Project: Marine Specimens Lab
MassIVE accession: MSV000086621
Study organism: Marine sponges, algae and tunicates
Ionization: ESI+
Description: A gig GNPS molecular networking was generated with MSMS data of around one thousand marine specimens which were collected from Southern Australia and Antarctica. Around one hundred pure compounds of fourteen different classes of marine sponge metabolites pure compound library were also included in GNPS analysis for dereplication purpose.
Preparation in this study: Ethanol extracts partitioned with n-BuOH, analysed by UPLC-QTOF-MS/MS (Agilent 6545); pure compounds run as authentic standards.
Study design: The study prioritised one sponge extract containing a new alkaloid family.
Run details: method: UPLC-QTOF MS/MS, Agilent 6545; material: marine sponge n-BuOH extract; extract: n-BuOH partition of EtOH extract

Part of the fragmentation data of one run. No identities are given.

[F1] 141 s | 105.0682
strong (>30%): 50.984
medium (5-30%): 49.976 52.999 64.995 74.875 74.981 76.994 88.995 91.009
weak (<5%): 92.010

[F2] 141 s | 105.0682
strong (>30%): 50.983
medium (5-30%): 49.976 52.998 62.979 64.995 76.992
weak (<5%): 55.013 66.000 74.875 78.000

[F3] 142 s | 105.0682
strong (>30%): 50.984
medium (5-30%): 49.978 51.986 62.981 64.996 74.978 76.993 91.005
weak (<5%): 61.972 66.002

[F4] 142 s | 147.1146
strong (>30%): 55.015 64.997 76.994 79.010 91.007 103.006
medium (5-30%): 52.999 55.895 56.015 117.015

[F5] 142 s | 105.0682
strong (>30%): 50.984 76.994
medium (5-30%): 49.976 51.987 64.995 91.007
weak (<5%): 52.999 62.981 74.876 79.007

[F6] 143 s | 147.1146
strong (>30%): 76.993 79.007 91.007
medium (5-30%): 50.983 64.996 103.004 104.013 105.019 115.002 117.018

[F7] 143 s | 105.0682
strong (>30%): 50.983
medium (5-30%): 49.975 51.985 64.995 76.993
weak (<5%): 53.000

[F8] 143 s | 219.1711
strong (>30%): 54.976 55.013 59.005 67.010 76.995 79.008 91.007 92.008 105.022 119.036

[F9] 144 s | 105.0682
strong (>30%): 50.983
medium (5-30%): 49.978 52.997 64.998 76.994 79.008 91.005
weak (<5%): 62.978 74.878 78.000

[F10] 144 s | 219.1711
strong (>30%): 55.015 67.012 76.992 79.008 81.024 91.007 93.022 103.005 105.021 128.007

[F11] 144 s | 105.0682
strong (>30%): 50.984
medium (5-30%): 49.978 62.982 64.996 76.994 77.999 79.010
weak (<5%): 54.975 74.975 91.007

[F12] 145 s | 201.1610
strong (>30%): 55.014 76.994 79.010 91.007 105.021 117.019 119.035
medium (5-30%): 56.017 67.012 129.018

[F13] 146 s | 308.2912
strong (>30%): 55.013 69.026 71.005 91.006 93.022 95.037 105.020 133.049 147.063
medium (5-30%): 81.023

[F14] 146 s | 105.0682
strong (>30%): 50.984 76.994
medium (5-30%): 49.976 51.986 64.996 91.007
weak (<5%): 54.001 62.980 73.969 74.875

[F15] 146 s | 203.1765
strong (>30%): 55.014 67.012 76.994 91.007 105.019
medium (5-30%): 64.995 69.027 79.009 81.024 119.033

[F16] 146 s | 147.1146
strong (>30%): 50.984 52.998 55.013 64.996 76.994 78.000 79.009 91.007 115.003
medium (5-30%): 54.976

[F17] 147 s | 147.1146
strong (>30%): 50.984 64.996 76.994 79.009 91.008
medium (5-30%): 58.023 78.001 103.007 105.020 115.006

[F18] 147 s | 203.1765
strong (>30%): 55.013 76.995 79.009 91.008 93.025 105.022
medium (5-30%): 67.012 69.028 115.006 117.019

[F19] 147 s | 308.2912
strong (>30%): 58.025 71.006 93.022 105.022 147.065
medium (5-30%): 81.025 91.008 95.037 99.031 119.034

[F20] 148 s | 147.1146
strong (>30%): 50.984 64.997 76.994 91.007
medium (5-30%): 52.999 55.015 77.999 79.009 115.004 117.019

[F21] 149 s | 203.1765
strong (>30%): 55.014 67.011 76.994 91.007
medium (5-30%): 79.010 81.025 93.023 103.007 105.021 116.009

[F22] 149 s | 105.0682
strong (>30%): 50.984
medium (5-30%): 49.977 64.997 76.992 91.007
weak (<5%): 52.997 67.009 74.876 77.997

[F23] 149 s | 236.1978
strong (>30%): 55.013 67.012 69.028 71.007 76.995 79.008 91.007 93.024 105.024 107.038

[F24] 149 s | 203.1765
strong (>30%): 67.012 76.996 79.009 91.008 105.022
medium (5-30%): 52.999 55.014 117.020 118.025 119.034

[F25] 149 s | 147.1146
strong (>30%): 64.997 76.994 79.009 91.008
medium (5-30%): 50.984 52.999 59.032 77.999 103.006 115.008

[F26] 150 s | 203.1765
strong (>30%): 55.013 79.008 91.007 105.020 115.004 119.035
medium (5-30%): 64.995 67.012 76.993 95.036

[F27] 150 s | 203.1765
strong (>30%): 55.015 67.012 76.996 79.010 91.009 93.021 105.020 115.004 119.037
medium (5-30%): 70.020

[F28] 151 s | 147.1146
strong (>30%): 64.995 67.012 76.995 79.010 91.008
medium (5-30%): 50.983 77.998 92.009 103.006 115.005

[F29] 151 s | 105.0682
strong (>30%): 50.984
medium (5-30%): 49.975 51.988 64.996 76.995 77.996
weak (<5%): 53.002 62.982 64.969 88.996

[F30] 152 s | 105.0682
strong (>30%): 50.984 76.994
medium (5-30%): 49.976 51.988 52.999 62.981 64.995
weak (<5%): 63.983 80.002 80.988

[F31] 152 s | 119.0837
strong (>30%): 50.984 76.994
medium (5-30%): 64.996 65.977 66.986 74.877 77.997 79.008 91.007 103.005

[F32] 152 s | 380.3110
strong (>30%): 67.012 71.005 81.024 95.040 99.033 105.022 109.053 119.034 161.080
medium (5-30%): 91.006

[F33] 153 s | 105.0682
strong (>30%): 50.985
medium (5-30%): 49.976 52.999 60.964 64.998 76.995
weak (<5%): 51.977 51.989 63.986 91.007

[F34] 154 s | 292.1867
strong (>30%): 67.011 107.995 246.130
medium (5-30%): 52.998 71.998 80.004 91.005 95.036 131.033 133.050

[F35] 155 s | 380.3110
strong (>30%): 69.026 71.005 79.009 81.024 95.036 105.021 109.052 119.035 121.048
medium (5-30%): 123.066

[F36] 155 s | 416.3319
strong (>30%): 84.982
medium (5-30%): 54.981 56.993 60.040 69.026 71.042 121.052 135.065 149.076
weak (<5%): 71.999

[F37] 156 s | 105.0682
strong (>30%): 50.985
medium (5-30%): 49.976 51.988 53.001 64.997 73.971 76.996 91.006
weak (<5%): 62.981 74.882

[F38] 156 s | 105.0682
strong (>30%): 50.984 76.993
medium (5-30%): 49.977 52.998 62.981 64.997 77.995 88.992 91.006
weak (<5%): 51.988

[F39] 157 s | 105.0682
strong (>30%): 50.983
medium (5-30%): 49.976 51.988 62.978 64.996 76.994 77.998
weak (<5%): 52.990 66.007 91.007

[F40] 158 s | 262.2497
strong (>30%): 58.024
medium (5-30%): 55.014 59.029 67.011 79.010 81.025 91.007 93.021 95.038
weak (<5%): 105.024

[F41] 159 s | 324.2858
strong (>30%): 69.026 71.005 81.023 93.023 99.032 105.020 119.035
medium (5-30%): 67.010 109.052 133.052

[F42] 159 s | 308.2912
strong (>30%): 58.024 71.005
medium (5-30%): 59.023 69.027 81.024 93.024 99.033 106.023 107.037 119.035

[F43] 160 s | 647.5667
strong (>30%): 58.023 109.051 161.079 217.140 324.236
medium (5-30%): 95.037 123.066 147.065 218.140 325.240

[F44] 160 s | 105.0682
strong (>30%): 50.984 76.993
medium (5-30%): 49.976 51.987 52.998 62.981 64.996 91.006
weak (<5%): 56.923 80.986

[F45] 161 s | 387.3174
strong (>30%): 70.022 115.038
medium (5-30%): 55.015 69.028 71.025 83.041 95.037 97.028 116.024
weak (<5%): 84.044

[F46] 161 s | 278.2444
strong (>30%): 55.013 58.025 67.011 79.008 81.023 91.005 93.021 105.021 109.051 119.034

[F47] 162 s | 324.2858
strong (>30%): 67.011 69.026 71.006 81.025 95.037 105.021 107.037 109.051 119.035
medium (5-30%): 93.023

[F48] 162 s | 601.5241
strong (>30%): 58.024 109.052 161.078 217.140 278.194 324.236
medium (5-30%): 95.039 123.066 218.146 325.242

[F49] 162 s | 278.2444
strong (>30%): 55.014 58.024 67.013 69.027 81.025 91.008 93.023 94.025 105.022 119.035

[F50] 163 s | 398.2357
strong (>30%): 58.024 93.021 95.037 100.000 121.019 141.015 228.993 313.115 315.112
medium (5-30%): 133.052

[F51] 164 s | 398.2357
strong (>30%): 54.977 58.023 81.026 110.956 119.033 126.076 187.096 208.060 234.081
medium (5-30%): 131.036

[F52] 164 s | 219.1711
strong (>30%): 55.012 64.996 67.010 76.993 91.007 93.021 105.020 115.004 119.034
medium (5-30%): 69.025

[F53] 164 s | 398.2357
strong (>30%): 56.993 71.040 96.984 115.986 142.008 149.002 172.039 178.018 196.027 211.043

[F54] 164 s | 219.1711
strong (>30%): 55.014 67.011 69.026 91.007 105.019 119.035
medium (5-30%): 54.980 79.009 117.019 147.022

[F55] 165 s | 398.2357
strong (>30%): 88.064 95.040 125.008 134.993 142.017 145.050 169.045 171.057 216.900 234.984

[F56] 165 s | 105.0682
strong (>30%): 50.984
medium (5-30%): 49.977 51.986 62.980 64.997 76.995 91.007
weak (<5%): 74.875 79.011 91.996

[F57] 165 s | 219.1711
strong (>30%): 52.998 55.013 67.012 68.012 76.993 79.009 81.025 91.006 93.021 105.020

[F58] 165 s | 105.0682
strong (>30%): 50.984 76.993
medium (5-30%): 49.976 64.996 73.971 91.009
weak (<5%): 53.901 66.004 78.002 79.008

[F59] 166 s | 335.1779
strong (>30%): 54.980 55.014 81.024 91.007 93.023 99.034 101.899 105.021 122.975 147.064

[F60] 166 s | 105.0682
strong (>30%): 50.984 76.994
medium (5-30%): 49.976 62.982 64.996 91.008
weak (<5%): 52.999 77.999 79.014 80.003

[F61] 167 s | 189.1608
strong (>30%): 55.015 64.998 67.011 76.994 79.010 81.025 91.008 93.024 105.021 117.018

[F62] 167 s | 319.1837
strong (>30%): 55.015 67.011 69.026 81.990 91.007 93.022 105.024 133.045 145.052 191.030

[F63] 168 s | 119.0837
strong (>30%): 50.984 64.995 76.993 91.007
medium (5-30%): 52.998 62.981 78.001 79.005 103.005 104.013

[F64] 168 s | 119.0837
strong (>30%): 50.984 64.997 76.995 78.002
medium (5-30%): 49.978 51.987 53.000 62.981 91.008 115.002

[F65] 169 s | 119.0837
strong (>30%): 50.984 64.996 76.996 78.001 103.005
medium (5-30%): 51.988 53.000 62.982 91.010 93.025

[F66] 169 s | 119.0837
strong (>30%): 50.984 76.993
medium (5-30%): 51.979 52.999 64.997 66.002 78.002 103.006
weak (<5%): 104.014 105.021

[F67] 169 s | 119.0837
strong (>30%): 50.985 64.996 76.994
medium (5-30%): 51.991 53.002 78.001 91.009 92.010 103.005 115.004

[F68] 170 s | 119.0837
strong (>30%): 50.984 64.994 66.985 76.993 78.001 91.007
medium (5-30%): 51.992 52.998 66.001 81.008

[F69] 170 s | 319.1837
strong (>30%): 55.011 69.936 86.050 91.006 105.021 279.319
medium (5-30%): 138.010 162.963 164.046 176.981

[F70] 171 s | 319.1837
strong (>30%): 55.013 67.011 69.028 81.023 83.034 94.998 119.033 138.980 215.016 245.062

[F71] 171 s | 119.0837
strong (>30%): 50.984 64.995 66.985 76.994 91.006
medium (5-30%): 51.987 66.001 77.999 103.005 104.007

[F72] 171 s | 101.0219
strong (>30%): 58.064 74.920
medium (5-30%): 50.017 52.028 59.070 74.014 77.038

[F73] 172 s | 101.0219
strong (>30%): 49.977 50.985 58.025
medium (5-30%): 54.976 74.876 74.977 75.883 76.992 77.998
weak (<5%): 51.018

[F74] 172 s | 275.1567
strong (>30%): 57.029 58.024 67.011 69.026 76.998 81.025 91.009 95.039 105.021 119.034

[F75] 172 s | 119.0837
strong (>30%): 50.985 64.997 76.994
medium (5-30%): 51.980 51.987 53.000 66.987 91.009 100.889 103.005

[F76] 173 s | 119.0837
strong (>30%): 50.984 64.996 76.993
medium (5-30%): 51.987 52.998 55.014 62.981 66.986 78.000 91.007

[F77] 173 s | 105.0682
strong (>30%): 50.984 76.994
medium (5-30%): 49.977 53.000 64.995 73.970 91.008
weak (<5%): 78.997 79.010 88.994

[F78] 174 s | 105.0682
strong (>30%): 50.984 76.993
medium (5-30%): 49.976 52.998 62.980 64.997 73.969 77.996
weak (<5%): 51.986 74.878

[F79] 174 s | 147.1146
strong (>30%): 50.983 64.997 76.993 79.010 91.007
medium (5-30%): 54.977 55.016 105.023 115.006 117.019

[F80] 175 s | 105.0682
strong (>30%): 50.984
medium (5-30%): 49.975 52.998 62.982 64.996 74.878 76.994 77.999 88.990 91.008

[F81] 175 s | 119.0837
strong (>30%): 50.984 64.996 76.994
medium (5-30%): 51.993 58.022 66.986 78.001 79.009 88.989 93.991

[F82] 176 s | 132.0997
strong (>30%): 58.025 91.008
medium (5-30%): 50.984 52.998 59.029 64.995 76.995 79.011 89.992 118.028

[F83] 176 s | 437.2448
strong (>30%): 60.038 67.009 93.026 95.040 107.037 109.051 111.064 119.035 160.022 235.117

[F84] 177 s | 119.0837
strong (>30%): 50.984 64.996 66.987 76.993
medium (5-30%): 51.978 51.989 55.896 78.003 79.011 91.008

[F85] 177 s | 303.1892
strong (>30%): 55.012 67.011 79.011 93.021 98.012 99.035 105.021 107.040 135.031 210.982

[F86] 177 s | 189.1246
strong (>30%): 55.014 76.994 79.009 91.007 105.022 128.011
medium (5-30%): 67.012 107.000 116.011 129.019

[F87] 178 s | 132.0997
strong (>30%): 58.024 64.995 76.993
medium (5-30%): 50.986 59.032 79.010 88.989 91.007 115.005 116.009

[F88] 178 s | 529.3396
strong (>30%): 58.024 68.988 69.027 95.970 104.056 104.979 164.028 245.095 277.118 293.116

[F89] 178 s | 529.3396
strong (>30%): 70.969 95.038 121.051 149.002 161.043 220.082 245.096 246.104 275.102 313.134

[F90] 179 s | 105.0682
strong (>30%): 49.976 50.984
medium (5-30%): 58.022 62.980 64.997 76.994 79.009
weak (<5%): 61.973 74.875 88.990

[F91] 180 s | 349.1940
strong (>30%): 55.014 57.985 58.023 71.999 81.027 87.000 93.027 95.036 105.023 187.021

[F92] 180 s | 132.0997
strong (>30%): 58.025
medium (5-30%): 50.984 52.999 59.028 64.998 76.993 78.003 79.010 91.010 117.019

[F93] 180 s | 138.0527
strong (>30%): 50.983 51.989 53.001 55.014 64.995 65.991 67.010 76.995 77.991 92.001

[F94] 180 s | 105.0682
strong (>30%): 50.984 76.994
medium (5-30%): 49.977 61.972 64.995 77.996
weak (<5%): 51.987 52.999 74.878 75.987

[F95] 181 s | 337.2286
strong (>30%): 55.013 56.993 92.011 93.024 95.038 105.023 147.023 159.063 181.045 241.089

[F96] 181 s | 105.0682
strong (>30%): 50.984 76.994
medium (5-30%): 49.977 51.990 62.980 64.995 74.876 91.008
weak (<5%): 77.997 101.998

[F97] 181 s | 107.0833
strong (>30%): 50.984 52.998 76.994 91.009
medium (5-30%): 55.895 64.925 64.997 66.002 66.975 79.008

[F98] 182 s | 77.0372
strong (>30%): 49.978 50.984 63.958
medium (5-30%): 51.992 61.976 73.972 74.880
weak (<5%): 50.574

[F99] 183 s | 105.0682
strong (>30%): 50.983 64.996 76.993
medium (5-30%): 49.976 62.981 66.001 79.009
weak (<5%): 52.998 61.971 77.994

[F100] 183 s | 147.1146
strong (>30%): 64.996 76.994 79.011 91.008
medium (5-30%): 50.984 78.000 81.023 103.007 105.019 115.006

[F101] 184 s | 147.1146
strong (>30%): 65.027 77.026 79.043 91.043 103.041 115.040 117.056
medium (5-30%): 53.027 55.044 78.035

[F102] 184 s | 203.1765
strong (>30%): 55.044 67.044 77.026 79.043 91.041 105.057 119.072
medium (5-30%): 93.056 117.056 159.063

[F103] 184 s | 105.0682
strong (>30%): 51.013
medium (5-30%): 50.005 52.016 53.028 65.029 75.010 77.029 86.113 89.029 91.041

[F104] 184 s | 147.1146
strong (>30%): 64.996 76.994 79.009 91.008
medium (5-30%): 50.983 55.013 58.026 60.037 103.006 105.021

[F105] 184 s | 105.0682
strong (>30%): 50.985
medium (5-30%): 49.976 51.988 58.023 62.979 64.995 74.876 76.993 88.992 103.004

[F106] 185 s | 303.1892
strong (>30%): 57.030 67.010 69.031 76.992 79.010 83.006 91.007 93.025 122.044 171.985

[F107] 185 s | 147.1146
strong (>30%): 50.984 64.996 76.994 91.008
medium (5-30%): 58.023 65.999 79.010 103.003 105.022 115.004

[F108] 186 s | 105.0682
strong (>30%): 50.984
medium (5-30%): 49.977 51.988 52.998 64.995 73.969 76.993
weak (<5%): 74.876 74.980 88.888

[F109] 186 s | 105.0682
strong (>30%): 50.984
medium (5-30%): 49.977 64.995 76.994
weak (<5%): 51.988 52.999 62.983 73.971 79.007 91.007

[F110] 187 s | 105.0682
strong (>30%): 50.984 76.993
medium (5-30%): 49.977 51.989 52.998 64.997
weak (<5%): 73.971 74.876 88.983 91.006

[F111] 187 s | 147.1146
strong (>30%): 50.983 52.999 64.996 76.994 79.009 91.007 103.005 115.003
medium (5-30%): 78.000 105.021

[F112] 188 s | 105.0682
strong (>30%): 50.983
medium (5-30%): 49.974 51.987 52.998 62.980 64.995 66.002 76.995 91.007
weak (<5%): 77.999

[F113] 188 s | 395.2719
strong (>30%): 53.993 55.012 79.009 95.036 109.048 145.013 177.036 222.830 336.958 348.148

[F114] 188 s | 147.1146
strong (>30%): 50.985 76.993 91.006 115.003
medium (5-30%): 58.025 64.996 67.015 79.011 103.008 117.020

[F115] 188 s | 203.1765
strong (>30%): 76.995 79.011 81.024 91.008 105.020
medium (5-30%): 67.012 93.022 106.998 117.020 119.033

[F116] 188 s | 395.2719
strong (>30%): 57.030 68.989 83.039 91.008 95.004 107.035 119.032 135.025 145.050 181.046

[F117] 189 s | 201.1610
strong (>30%): 55.014 64.995 79.009 91.008 105.021 115.004 117.020 129.018
medium (5-30%): 67.011 76.995

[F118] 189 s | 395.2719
strong (>30%): 55.013 95.036 104.966 105.018 107.036 122.045 131.033 134.043 145.050 237.080
